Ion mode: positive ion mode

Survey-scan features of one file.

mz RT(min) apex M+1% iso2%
443.319 17.72 1.5e1 - -
576.548 17.72 5.8e1 - -
663.646 17.72 5.3e1 - -
635.627 17.72 5.3e1 - -
616.576 17.72 5.0e1 - -
609.608 17.72 4.6e1 - -
645.609 17.72 4.4e1 - -
567.555 17.72 4.3e1 - -
654.624 17.72 4.1e1 - -
587.508 17.72 3.9e1 - -
682.656 17.72 3.2e1 - -
558.506 17.72 2.8e1 - -
534.499 17.72 2.8e1 - -
547.493 17.72 2.7e1 - -
598.640 17.72 2.3e1 - -
508.485 17.72 2.1e1 - -
541.558 17.72 2.1e1 - -
798.720 17.72 1.7e1 - -
651.560 17.72 1.7e1 - -
580.578 17.73 5.7e1 - -
649.640 17.73 4.9e1 - -
643.586 17.73 4.0e1 - -
706.714 17.73 3.3e1 - -
571.488 17.73 2.3e1 - -
217.107 17.73 2.0e1 - -
527.436 17.73 1.9e1 - -
582.591 17.74 5.8e1 44 -
537.515 17.74 3.7e1 - -
553.546 17.74 3.4e1 - -
639.656 17.74 3.2e1 - -
713.660 17.74 2.8e1 - -
545.481 17.74 2.2e1 - -
598.522 17.74 1.9e1 - -
607.585 17.75 5.7e1 - -
579.558 17.75 4.9e1 - -
540.551 17.75 4.7e1 - -
591.562 17.75 4.1e1 - -
639.570 17.75 2.4e1 - -
413.268 17.75 2.3e1 - -
555.565 17.75 1.8e1 - -
197.981 17.75 9.1e0 - -
610.628 17.76 5.7e1 45 -
644.609 17.76 5.2e1 - -
603.558 17.76 4.6e1 - -
630.599 17.76 4.6e1 - -
562.533 17.76 4.5e1 - -
522.495 17.76 4.1e1 - -
587.519 17.76 4.0e1 - -
681.636 17.76 3.8e1 - -
699.634 17.76 3.7e1 - -
718.715 17.76 3.7e1 - -
670.629 17.76 3.3e1 - -
573.519 17.76 2.4e1 - -
619.586 17.77 5.4e1 - -
660.633 17.77 5.4e1 - -
659.620 17.77 4.6e1 - -
495.466 17.77 2.2e1 - -
449.382 17.77 1.4e1 - -
638.648 17.77 5.4e1 - -
652.659 17.77 5.0e1 - -
649.627 17.77 4.9e1 - -
550.533 17.77 4.3e1 - -
273.169 17.77 4.2e1 - -
561.513 17.77 3.6e1 - -
401.938 17.77 2.6e1 - -
496.481 17.77 2.5e1 - -
800.753 17.77 1.2e1 - -
124.091 17.77 1.1e1 - -
338.348 17.78 5.6e1 - -
647.622 17.78 5.2e1 - -
538.533 17.78 5.1e1 - -
702.663 17.78 3.6e1 - -
631.589 17.79 4.9e1 - -
658.624 17.79 3.8e1 - -
691.648 17.79 2.5e1 - -
662.663 17.80 5.7e1 - -
190.987 17.81 5.6e1 - -
103.509 17.82 4.8e1 - -
117.965 17.83 5.8e1 - -
178.995 17.83 3.2e1 - -
108.967 17.83 1.9e1 - -
183.967 17.83 4.6e1 - -
520.726 17.83 2.6e1 - -
508.722 17.83 2.3e1 - -
360.820 17.83 2.1e1 - -
109.023 17.84 1.3e1 - -
354.834 17.85 2.8e1 - -
240.899 17.85 1.9e1 - -
450.777 17.85 1.4e1 - -
281.894 17.86 9.1e0 - -
341.817 17.87 3.8e1 - -
446.713 17.87 2.3e1 - -
284.908 17.88 2.7e1 - -
139.471 17.88 1.5e1 - -
286.888 17.88 3.7e1 - -
174.962 17.89 4.3e1 - -
391.797 17.89 2.1e1 - -
153.962 17.89 1.9e1 - -
509.709 17.89 1.1e1 - -
370.835 17.90 4.2e1 - -
125.971 17.90 2.5e1 - -
199.987 17.90 2.5e1 - -
102.097 17.90 1.3e1 - -
139.991 17.91 3.2e1 - -
109.026 17.91 1.4e1 - -
110.523 17.92 3.2e1 - -
140.961 17.92 3.1e1 - -
494.801 17.93 3.4e1 - -
163.994 17.93 1.8e1 - -
262.869 17.94 3.3e1 - -
169.982 17.94 5.2e1 - -
305.910 17.94 2.2e1 - -
176.975 17.94 1.5e1 - -
321.898 17.94 1.3e1 - -
125.475 17.94 1.2e1 - -
285.890 17.94 1.1e1 - -
202.017 17.94 1.1e1 - -
299.910 17.95 3.3e1 - -
122.972 17.95 1.1e1 - -
263.877 17.96 3.9e1 - -
139.001 17.96 2.6e1 - -
131.978 17.96 2.0e1 - -
304.891 17.97 4.5e1 - -
156.975 17.97 3.6e1 - -
642.645 17.97 1.0e1 - -
113.022 17.97 1.0e1 - -
217.861 17.98 1.6e1 - -
112.962 17.99 5.3e1 - -
109.026 17.99 1.8e1 - -
151.953 17.99 1.6e1 - -
127.459 17.99 1.4e1 - -
178.993 17.99 1.0e1 - -
155.979 17.99 1.7e1 - -
288.896 17.99 1.4e1 - -
144.991 18.00 3.5e1 - -
184.991 18.00 3.1e1 - -
512.818 18.00 2.7e1 - -
156.011 18.00 2.1e1 - -
171.999 18.01 4.4e1 - -
244.882 18.02 2.2e1 - -
102.093 18.02 1.0e1 - -
256.892 18.03 3.0e1 - -
361.802 18.03 1.7e1 - -
259.897 18.04 5.1e1 - -
131.973 18.04 2.4e1 - -
126.968 18.04 2.1e1 - -
271.900 18.04 1.3e1 - -
149.957 18.05 3.1e1 - -
260.885 18.05 2.6e1 - -
300.897 18.05 1.9e1 - -
414.750 18.05 1.3e1 - -
183.995 18.05 2.2e1 - -
165.986 18.05 1.2e1 - -
148.962 18.05 1.2e1 - -
276.903 18.07 3.8e1 - -
318.798 18.07 3.0e1 - -
100.513 18.07 2.2e1 - -
275.893 18.09 3.7e1 - -
112.018 18.09 3.6e1 - -
480.721 18.10 2.9e1 - -
136.470 18.10 1.4e1 - -
478.730 18.10 1.3e1 - -
143.966 18.11 4.8e1 - -
291.861 18.11 1.5e1 - -
273.903 18.11 8.6e0 - -
244.871 18.12 2.8e1 - -
124.963 18.12 9.3e0 - -
263.875 18.13 3.6e1 - -
241.888 18.13 2.7e1 - -
193.938 18.13 1.2e1 - -
139.004 18.13 1.0e1 - -
149.959 18.14 2.6e1 - -
100.509 18.14 1.7e1 - -
289.901 18.14 1.6e1 - -
115.972 18.15 3.5e1 - -
169.983 18.15 1.7e1 - -
412.768 18.15 9.2e0 - -
365.792 18.15 8.5e0 - -
414.765 18.16 1.2e1 - -
301.894 18.16 1.1e1 - -
131.935 18.19 1.0e1 - -
217.861 18.21 1.3e1 - -
112.015 18.21 1.1e1 - -
153.958 18.21 9.3e0 - -
186.965 18.21 4.6e1 - -
304.896 18.21 2.1e1 - -
408.788 18.23 3.6e1 - -
293.853 18.23 1.2e1 - -
408.801 18.24 3.5e1 - -
247.866 18.24 1.5e1 - -
110.023 18.25 4.9e1 - -
115.971 18.26 2.4e1 - -
117.938 18.26 2.2e1 - -
101.968 18.26 1.1e1 - -
201.009 18.27 2.5e1 - -
125.971 18.27 1.1e1 - -
303.891 18.29 2.2e1 - -
112.959 18.30 2.0e1 - -
263.868 18.31 2.8e1 - -
241.889 18.32 2.3e1 - -
146.947 18.32 1.0e1 - -
276.895 18.33 1.1e1 - -
318.798 18.35 9.1e0 - -
128.955 18.36 5.6e1 - -
408.796 18.36 2.4e1 - -
155.006 18.37 4.6e1 - -
186.964 18.37 4.0e1 - -
118.944 18.37 2.2e1 - -
110.022 18.38 1.3e1 - -
160.993 18.38 1.2e1 - -
262.856 18.40 1.1e1 - -
193.930 18.43 1.8e1 - -
149.955 18.43 1.2e1 - -
139.968 18.44 4.8e1 - -
114.973 18.44 2.4e1 - -
102.096 18.44 1.5e1 - -
115.970 18.45 1.6e1 - -
453.787 18.45 1.2e1 - -
338.853 18.46 1.2e1 - -
111.026 18.47 1.1e1 - -
117.938 18.49 2.6e1 - -
112.965 18.49 1.0e1 - -
193.925 18.49 1.3e1 - -
141.000 18.49 1.0e1 - -
159.971 18.51 3.1e1 - -
114.967 18.51 1.9e1 - -
155.002 18.53 3.6e1 - -
143.965 18.55 4.1e1 - -
142.966 18.56 4.9e1 - -
111.971 18.56 1.4e1 - -
145.935 18.58 3.6e1 - -
107.954 18.58 1.1e1 - -
408.786 18.60 1.6e1 - -
287.891 18.60 1.0e1 - -
156.970 18.60 8.9e0 - -
263.871 18.61 2.0e1 - -
102.097 18.63 1.4e1 - -
135.949 18.64 2.8e1 11 -
139.970 18.65 3.5e1 - -
118.946 18.66 5.0e1 - -
102.090 18.66 1.4e1 - -
101.969 18.66 1.4e1 - -
130.969 18.67 2.9e1 - -
107.954 18.67 1.3e1 - -
185.987 18.68 1.3e1 - -
112.957 18.69 9.1e0 - -
100.937 18.70 1.6e1 - -
160.992 18.70 1.3e1 - -
128.954 18.70 3.4e1 - -
363.791 18.70 9.1e0 - -
143.964 18.72 3.9e1 - -
246.866 18.72 2.7e1 - -
159.976 18.73 2.1e1 - -
130.972 18.74 3.0e1 - -
146.942 18.74 1.9e1 - -
140.966 18.74 9.1e0 - -
117.935 18.75 2.6e1 - -
186.963 18.76 2.8e1 - -
139.969 18.76 2.5e1 - -
185.990 18.76 1.4e1 - -
158.970 18.77 4.8e1 - -
114.977 18.77 1.1e1 - -
143.966 18.80 3.1e1 - -
102.094 18.81 2.0e1 - -
158.965 18.81 5.8e1 - -
135.949 18.81 2.8e1 - -
128.958 18.83 3.0e1 - -
408.795 18.84 1.6e1 - -
100.937 18.85 1.0e1 - -
142.963 18.87 3.0e1 - -
118.948 18.88 4.4e1 - -
201.014 18.89 1.7e1 - -
185.990 18.90 1.3e1 - -
128.951 18.91 2.7e1 - -
145.933 18.92 3.4e1 - -
159.976 18.92 1.5e1 - -
114.971 18.93 1.3e1 - -
111.971 18.93 9.1e0 - -
146.942 18.96 1.9e1 - -
144.958 18.96 9.5e0 - -
155.007 18.97 2.6e1 - -
263.871 18.97 1.0e1 - -
118.944 18.99 4.2e1 - -
128.955 19.03 2.5e1 - -
408.794 19.05 1.0e1 - -
185.995 19.07 1.5e1 - -
155.007 19.09 1.8e1 - -
135.950 19.10 3.4e1 - -
145.932 19.10 2.7e1 - -
118.947 19.11 5.4e1 - -
142.965 19.11 2.6e1 - -
107.962 19.11 1.1e1 - -
117.938 19.12 3.3e1 - -
155.003 19.14 1.7e1 - -
114.972 19.16 1.2e1 - -
117.941 19.17 3.5e1 - -
186.964 19.19 1.5e1 - -
146.938 19.20 1.6e1 - -
139.969 19.20 2.5e1 - -
144.956 19.23 8.6e0 - -
453.800 19.24 1.1e1 - -
160.996 19.25 1.5e1 - -
145.934 19.26 3.6e1 - -
114.967 19.26 1.0e1 - -
130.974 19.27 2.1e1 - -
102.092 19.28 1.1e1 - -
117.939 19.29 3.4e1 - -
195.917 19.29 9.8e0 - -
145.938 19.31 3.6e1 - -
102.095 19.32 1.2e1 - -
143.962 19.33 2.0e1 - -
155.004 19.34 1.5e1 - -
139.966 19.35 2.0e1 - -
185.991 19.37 1.7e1 - -
186.959 19.38 2.3e1 - -
163.945 19.40 1.6e1 - -
100.935 19.42 1.2e1 - -
182.999 19.44 9.1e0 - -
107.079 19.47 9.8e0 - -
